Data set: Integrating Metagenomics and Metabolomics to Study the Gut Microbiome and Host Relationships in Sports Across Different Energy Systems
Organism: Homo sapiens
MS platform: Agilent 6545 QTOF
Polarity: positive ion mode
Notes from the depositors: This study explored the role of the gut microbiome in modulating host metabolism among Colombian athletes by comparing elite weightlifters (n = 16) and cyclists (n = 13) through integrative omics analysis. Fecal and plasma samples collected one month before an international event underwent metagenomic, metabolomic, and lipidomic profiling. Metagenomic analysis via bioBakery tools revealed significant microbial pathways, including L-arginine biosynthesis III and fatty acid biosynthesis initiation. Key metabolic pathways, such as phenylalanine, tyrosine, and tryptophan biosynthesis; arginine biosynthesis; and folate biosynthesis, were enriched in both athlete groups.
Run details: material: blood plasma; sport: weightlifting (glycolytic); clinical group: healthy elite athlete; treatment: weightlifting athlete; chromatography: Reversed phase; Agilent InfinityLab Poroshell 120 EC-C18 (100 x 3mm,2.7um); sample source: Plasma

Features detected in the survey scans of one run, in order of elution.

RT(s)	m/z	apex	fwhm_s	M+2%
976	127.148	2.4e3	5	-
976	774.658	2.2e3	5	-
976	388.358	2.1e3	5	-
976	720.577	2.1e3	8	-
976	658.523	1.8e3	14	-
977	371.102	7.4e3	9	-
977	552.198	6.5e3	7	-
977	309.279	4.7e3	8	-
977	477.395	4.4e3	7	-
977	225.043	3.0e3	6	-
977	595.137	2.8e3	4	-
977	592.927	2.7e3	4	-
977	445.120	2.6e3	14	-
977	541.448	2.6e3	9	-
977	754.590	2.1e3	10	-
977	736.574	2.1e3	34	-
977	184.111	1.9e3	30	-
977	635.485	1.8e3	5	-
977	408.368	1.7e3	7	-
977	133.101	1.5e3	16	-
978	297.083	8.0e3	8	-
978	524.417	6.9e3	4	-
978	539.431	3.6e3	5	-
978	836.667	3.2e3	7	-
978	135.044	2.1e3	10	-
978	575.500	2.1e3	9	-
978	826.562	1.7e3	9	-
979	642.631	5.8e3	6	-
979	590.451	3.2e3	27	-
979	920.467	2.0e3	55	-
979	864.496	1.5e3	14	-
980	570.914	3.3e3	5	-
980	610.185	2.0e3	8	-
980	549.452	1.6e3	8	-
980	403.360	1.5e3	4	-
981	848.769	1.6e3	10	-
981	866.501	1.5e3	7	-
982	480.390	6.7e3	5	-
982	771.642	3.3e3	8	-
982	749.562	1.6e3	7	-
